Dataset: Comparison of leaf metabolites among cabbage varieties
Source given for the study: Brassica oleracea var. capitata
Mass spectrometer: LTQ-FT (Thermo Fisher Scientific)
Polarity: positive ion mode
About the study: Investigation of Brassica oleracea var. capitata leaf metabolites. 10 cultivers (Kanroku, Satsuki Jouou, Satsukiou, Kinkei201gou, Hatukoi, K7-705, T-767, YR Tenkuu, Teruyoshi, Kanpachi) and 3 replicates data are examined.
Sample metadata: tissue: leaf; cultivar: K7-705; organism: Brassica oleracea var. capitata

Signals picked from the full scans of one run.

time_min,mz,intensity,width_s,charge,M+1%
51.93,843.628,1.0e4,32,-,-
51.93,1140.700,9.8e3,16,-,-
51.96,1139.732,1.1e4,21,-,-
51.98,376.021,2.7e4,56,-,-
51.98,1319.770,2.7e4,132,-,-
51.98,957.634,2.1e4,21,-,-
51.98,470.357,1.1e4,19,-,-
51.98,886.556,9.9e3,11,-,-
51.98,376.056,8.3e3,11,-,-
52.01,381.035,5.5e4,14,-,-
52.01,810.400,2.4e4,45,-,-
52.01,311.994,1.4e4,38,-,-
52.01,307.994,8.6e3,10,-,-
52.04,235.174,1.9e4,29,-,-
52.06,1444.404,1.4e4,28,-,-
52.06,1062.509,1.4e4,25,-,-
52.06,811.920,1.3e4,25,-,-
52.06,851.254,1.0e4,34,1,76
52.06,707.431,8.4e3,13,-,-
52.09,574.491,1.0e4,24,-,-
52.09,1119.768,8.3e3,21,-,-
52.09,1124.509,8.2e3,14,-,-
52.12,1105.669,4.6e4,192,1,71
52.12,309.998,3.3e4,26,-,-
52.12,716.523,2.2e4,130,-,-
52.12,359.753,1.3e4,9,-,-
52.12,1114.731,1.2e4,10,-,-
52.14,482.405,1.8e4,17,-,-
52.14,826.560,1.3e4,41,-,-
52.14,710.484,1.2e4,27,-,-
52.14,718.538,1.1e4,34,-,-
52.14,818.413,1.1e4,20,-,-
52.17,872.578,2.7e4,227,-,-
52.17,377.046,1.6e4,30,-,-
52.17,1134.748,1.5e4,35,-,-
52.17,614.484,1.2e4,12,-,-
52.17,269.809,1.1e4,6,-,-
52.19,381.035,5.0e4,6,-,-
52.19,379.046,1.5e4,11,-,-
52.19,658.510,8.7e3,6,-,-
52.22,615.499,4.5e4,40,1,58
52.22,470.403,1.5e4,12,-,-
52.22,383.363,1.3e4,7,-,-
52.22,1102.639,9.8e3,13,-,-
52.22,828.576,9.4e3,12,-,-
52.24,794.579,5.4e4,28,1,49
52.24,352.321,4.4e4,10,-,-
52.24,586.494,2.1e4,18,-,-
52.24,740.523,1.4e4,25,-,-
52.24,1123.507,7.9e3,23,-,-
52.27,469.400,2.8e4,20,-,-
52.27,1386.830,1.4e4,13,-,-
52.27,641.271,9.7e3,18,-,-
52.27,311.001,8.7e3,15,-,-
52.29,1125.614,1.9e4,109,-,-
52.29,817.660,1.5e4,21,-,-
52.29,223.590,9.1e3,17,-,-
52.29,610.260,8.9e3,20,-,-
52.32,308.000,4.4e4,15,-,-
52.32,1125.725,2.2e4,6,1,38
52.32,794.537,8.6e3,19,-,-
52.34,381.035,3.7e4,7,-,-
52.37,799.534,2.0e4,29,1,67
52.37,1385.825,1.3e4,23,-,-
52.44,1124.721,5.0e4,37,-,-
52.44,382.029,3.7e4,101,-,-
52.44,1124.757,2.8e4,216,-,-
52.44,1062.508,1.4e4,41,-,-
52.44,1000.786,8.8e3,9,-,-
52.46,608.307,5.8e4,23,1,19
52.46,841.467,1.5e4,13,-,-
52.46,1107.676,1.1e4,15,-,-
52.49,655.277,1.9e4,26,-,-
52.49,850.253,1.8e4,106,-,-
52.49,997.569,1.7e4,16,-,-
52.51,606.284,9.8e3,23,-,-
52.54,381.036,4.9e4,64,-,-
52.54,1213.579,3.5e4,13,1,73
52.54,377.048,1.1e4,20,-,-
52.54,1124.832,7.8e3,12,-,-
52.56,308.001,4.2e4,9,-,-
52.56,816.657,2.9e4,58,-,-
52.56,666.604,1.6e4,12,-,-
52.56,1139.584,1.4e4,16,-,-
52.56,1022.770,1.1e4,25,-,-
52.56,1139.731,1.0e4,125,1,62
52.56,852.250,8.1e3,12,-,-
52.58,811.402,1.1e4,10,-,-
52.61,724.372,3.6e4,26,1,47
52.63,378.018,1.7e4,22,-,-
52.63,924.273,1.2e4,13,-,-
52.63,352.259,8.8e3,16,-,-
52.66,1122.646,1.7e4,29,-,-
52.68,1123.534,2.5e4,127,-,-
52.68,919.656,9.9e3,16,-,-
52.68,641.271,9.1e3,6,-,-
52.70,1020.754,1.0e4,23,-,-
52.73,482.405,1.2e4,10,-,-
52.73,223.590,1.1e4,13,-,-
52.75,817.661,1.4e4,23,-,-
52.75,1101.617,8.8e3,12,-,-
52.75,223.587,8.1e3,13,-,-
52.78,648.353,2.0e4,12,-,-
52.78,629.194,1.5e4,7,-,-
52.78,724.461,1.0e4,10,-,-
52.80,716.553,1.1e4,6,-,-
52.83,1123.753,3.9e4,279,-,-
52.83,712.500,1.4e4,44,-,-
52.83,702.475,1.0e4,45,-,-
52.85,1125.616,2.0e4,120,-,-
52.85,818.414,1.4e4,31,-,-
52.85,1038.794,8.6e3,15,-,-
52.85,1125.540,8.2e3,42,-,-
52.87,1141.660,4.9e4,166,-,-
52.87,1121.734,1.1e4,69,-,-
52.87,726.322,1.1e4,26,-,-
52.87,706.529,9.7e3,9,-,-
52.90,1015.796,1.4e4,15,-,-
52.92,1123.505,1.1e4,45,1,68
52.92,380.025,1.0e4,7,-,-
52.92,573.488,9.7e3,21,-,-
52.95,308.001,4.4e4,33,-,-
52.95,702.214,3.4e4,162,-,-
52.95,376.021,2.3e4,48,-,-
52.95,1139.577,1.8e4,98,-,-
52.95,608.276,1.7e4,15,-,-
52.95,925.272,1.0e4,15,-,-
52.95,1107.676,9.6e3,10,-,-
52.95,609.238,7.8e3,27,-,-
52.97,742.539,1.5e4,25,-,-
52.97,1089.521,1.0e4,40,-,-
53.00,379.034,1.4e4,60,-,-
53.02,539.622,1.5e4,10,-,-
53.02,377.048,1.4e4,10,-,-
53.02,575.504,1.0e4,18,-,-
53.02,811.403,9.5e3,6,-,-
53.02,223.588,7.9e3,17,-,-
53.05,727.364,2.7e4,109,-,-
53.05,733.479,1.6e4,10,-,-
53.05,738.508,1.3e4,49,-,-
53.05,777.233,9.6e3,33,-,-
53.05,1445.409,9.4e3,36,-,-
53.05,641.272,8.4e3,12,-,-
53.05,717.528,8.3e3,10,-,-
53.05,728.507,8.0e3,9,-,-
53.07,824.544,1.9e4,56,-,-
53.07,726.480,8.7e3,20,-,-
53.07,811.376,8.5e3,36,-,-
53.07,1102.636,8.3e3,40,-,-
53.10,718.539,1.1e4,14,-,-
53.10,235.165,1.0e4,11,-,-
53.10,1166.163,9.2e3,15,-,-
53.12,378.018,1.6e4,8,-,-
53.12,1123.825,9.0e3,51,-,-
53.12,731.542,8.5e3,28,-,-
53.15,1140.568,1.0e4,8,-,-
53.15,381.042,1.0e4,27,-,-
53.15,1443.405,8.4e3,17,-,-
53.15,379.027,8.0e3,8,-,-
53.17,610.211,1.2e4,77,-,-
53.17,379.046,1.2e4,25,-,-
53.17,810.439,7.7e3,11,-,-
53.20,1315.740,1.5e4,74,-,-
53.20,1123.793,1.4e4,61,1,72
53.20,1062.533,8.1e3,27,-,-
53.22,1124.538,1.8e4,111,-,-
53.22,378.018,1.7e4,21,-,-
53.22,430.371,1.5e4,47,-,-
53.22,740.523,1.4e4,33,-,-
53.25,1107.676,1.1e4,97,-,-
53.25,726.328,1.1e4,40,-,-
53.25,1369.383,1.0e4,63,-,-
53.27,731.463,2.1e4,63,-,-
53.27,628.499,1.6e4,15,-,-
53.27,1139.578,1.5e4,43,-,-
53.27,1036.776,9.3e3,24,-,-
53.27,1118.765,9.1e3,25,-,-
53.30,1020.755,1.1e4,11,-,-
53.30,1061.516,1.1e4,17,-,-
53.30,1022.772,8.6e3,29,-,-
53.33,871.574,4.6e4,236,-,-
53.33,493.117,3.5e4,97,-,-
53.33,1038.792,1.1e4,17,-,-
53.33,223.586,8.6e3,17,-,-
53.35,584.473,1.4e4,33,-,-
53.35,359.751,1.1e4,39,-,-
53.38,1126.690,5.3e4,292,-,-
53.40,495.114,4.0e4,107,1,25
53.40,308.000,3.9e4,18,-,-
53.40,309.998,3.2e4,40,-,-
53.40,612.208,1.6e4,39,-,-
53.40,730.540,1.6e4,91,1,53
53.40,352.259,1.4e4,55,-,-
53.43,802.560,2.4e4,129,1,50
53.43,726.525,7.8e3,12,-,-
53.45,1153.657,1.2e4,31,-,-
53.45,1139.620,1.2e4,17,-,-
53.45,1140.701,9.7e3,25,-,-
53.45,703.212,9.3e3,11,-,-
53.48,1124.721,4.5e4,44,-,-
53.48,826.560,2.4e4,115,-,-
53.48,885.554,1.8e4,119,-,-
53.48,1142.660,1.8e4,82,-,-
53.48,1219.781,1.7e4,37,-,-
53.48,1127.692,1.4e4,15,-,-
53.51,381.035,3.8e4,12,-,-
53.51,1121.642,2.0e4,50,-,-
53.51,1139.568,1.5e4,8,1,93
53.51,575.503,1.2e4,31,-,-
53.51,1296.776,1.1e4,95,-,-
53.51,1444.405,1.1e4,54,-,-
53.51,804.577,9.7e3,37,-,-
53.51,999.290,8.3e3,16,-,-
53.53,1316.743,1.6e4,31,-,-
53.53,919.655,1.4e4,40,-,-
53.53,702.476,1.4e4,6,-,-
53.53,1495.727,1.4e4,94,-,-
53.53,266.232,1.3e4,72,-,-
53.53,1114.847,1.2e4,45,-,-
53.56,470.357,1.3e4,33,-,-
53.58,359.745,1.1e4,14,-,-
53.58,1101.612,9.0e3,80,-,-
53.61,308.000,3.3e4,11,-,-
53.61,710.484,1.3e4,109,-,-
53.61,235.165,9.2e3,59,-,-
53.61,871.523,8.3e3,17,-,-
53.64,617.420,1.8e4,19,-,-
53.66,540.447,1.3e4,33,-,-
53.66,599.386,1.1e4,25,-,-
53.66,732.465,8.1e3,34,-,-
53.69,1088.521,1.5e4,14,-,-
53.69,1084.516,1.3e4,16,-,-
53.69,269.808,1.0e4,22,-,-
53.69,718.540,9.5e3,23,-,-
53.71,615.405,1.3e4,13,-,-
53.71,1061.517,1.1e4,12,-,-
53.71,731.542,8.0e3,25,-,-
53.74,1114.729,1.1e4,49,-,-
53.74,256.263,1.0e4,9,-,-
53.74,998.291,8.6e3,30,-,-
53.74,829.579,8.5e3,41,-,-
53.74,641.271,8.1e3,16,-,-
53.77,297.290,1.6e4,12,-,-
53.77,378.018,1.3e4,16,-,-
53.77,1445.405,1.1e4,9,-,-
53.79,729.447,1.0e4,34,-,-
53.79,1022.765,9.5e3,12,-,-
53.79,924.272,9.1e3,22,-,-
53.79,1062.534,7.9e3,19,-,-
53.82,1139.583,1.3e4,54,-,-
53.82,740.523,1.1e4,12,-,-
53.84,378.018,1.3e4,11,-,-
53.84,377.047,1.2e4,12,-,-
53.87,380.026,1.4e4,9,1,37
53.87,496.421,1.1e4,54,-,-
53.87,1089.523,1.1e4,14,-,-
53.87,1123.507,9.9e3,31,-,-
53.87,726.333,8.3e3,16,-,-
53.90,309.998,3.0e4,22,-,-
53.90,1125.725,1.7e4,33,-,-
53.90,1063.512,1.3e4,14,-,-
53.90,1102.638,7.9e3,14,-,-
53.95,666.604,9.3e3,9,-,-
53.95,452.395,8.2e3,8,-,-
53.97,381.035,3.7e4,30,-,-
53.97,359.750,1.2e4,16,-,-
53.97,825.546,9.3e3,50,-,-
53.97,873.581,8.3e3,25,-,-
54.00,1121.734,9.0e3,36,-,-
54.02,308.001,3.2e4,23,-,-
54.02,713.513,9.8e3,13,-,-
54.05,1125.761,1.2e4,11,-,-
54.05,269.812,8.2e3,24,-,-
54.08,716.552,1.1e4,14,-,-
54.10,845.692,1.3e4,48,-,-
54.10,1107.704,8.4e3,13,-,-
54.13,308.000,2.9e4,13,-,-
54.13,376.021,1.7e4,29,-,-
54.13,852.249,8.6e3,25,-,-
54.16,766.547,2.9e4,24,1,58
54.16,309.997,2.6e4,15,-,-
54.16,377.047,1.1e4,15,-,-
54.19,844.690,1.4e4,76,-,-
54.19,1443.405,1.1e4,51,1,87
54.19,1089.525,9.0e3,10,-,-
54.21,716.567,1.1e4,18,-,-
54.24,828.576,1.6e4,38,-,-
54.24,886.557,1.1e4,44,-,-
54.24,587.467,1.0e4,29,-,-
54.24,1146.755,9.0e3,78,-,-
54.24,539.611,9.0e3,32,-,-
54.27,539.627,1.3e4,60,-,-
54.27,1139.570,1.1e4,49,-,-
54.29,842.673,3.2e4,62,-,-
54.29,282.279,3.2e4,10,-,-
54.29,827.563,1.5e4,84,-,-
54.29,1445.400,8.5e3,29,-,-
54.29,666.604,7.8e3,41,-,-
54.35,283.282,1.3e4,8,-,-
54.37,852.249,8.6e3,14,-,-
54.37,717.527,8.3e3,52,-,-
54.40,730.540,1.4e4,40,-,-
54.40,378.018,1.1e4,8,-,-
54.40,359.749,9.1e3,16,-,-
54.42,926.586,2.5e4,14,1,58
54.42,843.676,1.9e4,62,1,33
54.45,1084.517,9.7e3,35,-,-
54.48,308.000,3.1e4,17,-,-
54.48,309.997,2.3e4,12,-,-
54.48,1119.655,1.3e4,45,-,-
54.48,851.252,1.1e4,43,-,-
54.48,1369.384,1.1e4,40,-,-
54.50,597.488,9.8e3,33,-,-
54.50,570.510,9.3e3,13,-,-
54.50,1123.507,8.2e3,35,-,-
54.50,1104.703,8.1e3,35,-,-
54.53,1124.721,4.0e4,28,-,-
54.53,1125.616,1.8e4,43,-,-
54.53,733.478,1.1e4,33,-,-
54.53,712.500,8.8e3,29,-,-
54.55,628.500,1.6e4,17,-,-
54.55,377.046,1.1e4,17,-,-
54.55,1124.798,9.5e3,48,-,-
54.55,1153.657,8.7e3,14,-,-
54.58,308.001,3.2e4,21,-,-
54.58,1065.638,7.8e3,19,-,-
54.61,378.018,1.7e4,14,-,-
54.63,380.040,2.1e4,17,-,-
54.63,235.174,1.4e4,16,-,-
54.63,729.447,8.0e3,33,-,-
54.66,1061.516,1.2e4,25,-,-
54.69,584.473,1.5e4,17,-,-
54.69,688.499,9.0e3,10,-,-
54.74,804.577,1.1e4,36,-,-
54.74,541.282,1.0e4,16,-,-
54.77,924.271,1.1e4,16,1,81
54.79,381.036,3.7e4,28,1,13
54.79,378.018,1.5e4,30,-,-
54.79,266.232,1.3e4,54,-,-
54.79,1127.694,1.0e4,13,-,-
54.79,575.503,9.1e3,26,-,-
54.79,718.539,9.0e3,62,-,-
54.79,998.770,8.9e3,21,-,-
54.79,630.192,8.5e3,22,-,-
54.79,723.436,7.7e3,22,-,-
54.82,935.652,9.1e3,21,-,-
54.82,1063.513,8.9e3,22,-,-
54.85,539.620,1.1e4,28,-,-
54.85,1296.778,9.3e3,31,-,-
54.85,1121.734,8.6e3,30,-,-
54.87,1218.777,1.8e4,87,-,-
54.87,1134.747,1.6e4,24,-,-
54.87,1042.485,8.6e3,16,-,-
54.87,680.481,8.4e3,13,-,-
54.90,540.447,1.3e4,16,-,-
54.90,694.497,1.0e4,23,-,-
54.90,1139.732,7.9e3,14,-,-
54.90,1038.424,7.9e3,10,-,-
54.92,1132.741,4.6e4,812,-,-
54.92,934.648,1.5e4,29,-,-
54.92,1271.728,8.3e3,7,-,-
54.95,1038.485,5.1e4,19,-,-
54.95,1124.722,4.1e4,13,-,-
54.95,1040.482,3.8e4,14,-,-
54.95,1140.574,1.0e4,14,-,-
54.95,643.586,9.1e3,10,-,-
54.95,573.487,8.9e3,23,-,-
55.04,469.354,2.6e4,58,-,-
55.07,378.018,5.9e4,4,-,-
55.07,311.994,4.9e4,8,-,-
55.07,540.957,4.9e4,12,3,56
55.07,540.930,4.6e4,10,-,-
55.07,1101.629,4.2e4,39,-,-
55.07,1101.552,1.4e4,18,-,-
55.09,311.001,5.3e4,6,-,-
55.09,546.614,2.2e4,10,-,-
55.09,377.032,1.8e4,11,-,-
55.09,818.437,1.6e4,25,-,-
55.12,1495.738,2.7e4,19,-,-
55.12,1080.225,2.3e4,25,-,-
55.12,556.943,2.0e4,9,-,-
55.12,379.029,1.9e4,16,-,-
55.14,540.605,5.0e4,7,-,-
55.14,380.041,4.3e4,14,-,-
55.14,1080.891,3.3e4,28,-,-
55.14,1362.768,2.6e4,15,-,-
55.14,377.048,2.2e4,10,-,-
55.14,1361.215,1.6e4,10,-,-
55.14,307.988,1.3e4,12,-,-
55.14,1102.777,1.3e4,36,-,-
55.14,642.275,1.3e4,9,-,-
55.17,1115.559,5.0e4,35,2,69
55.17,552.356,3.4e4,19,-,-
55.17,609.314,2.9e4,37,-,-
55.17,608.267,2.5e4,24,-,-
55.17,843.456,1.8e4,12,-,-
55.17,810.477,1.6e4,9,-,-
55.17,818.375,1.6e4,7,-,-
55.17,236.177,1.6e4,25,-,-
55.19,609.229,3.5e4,13,-,-
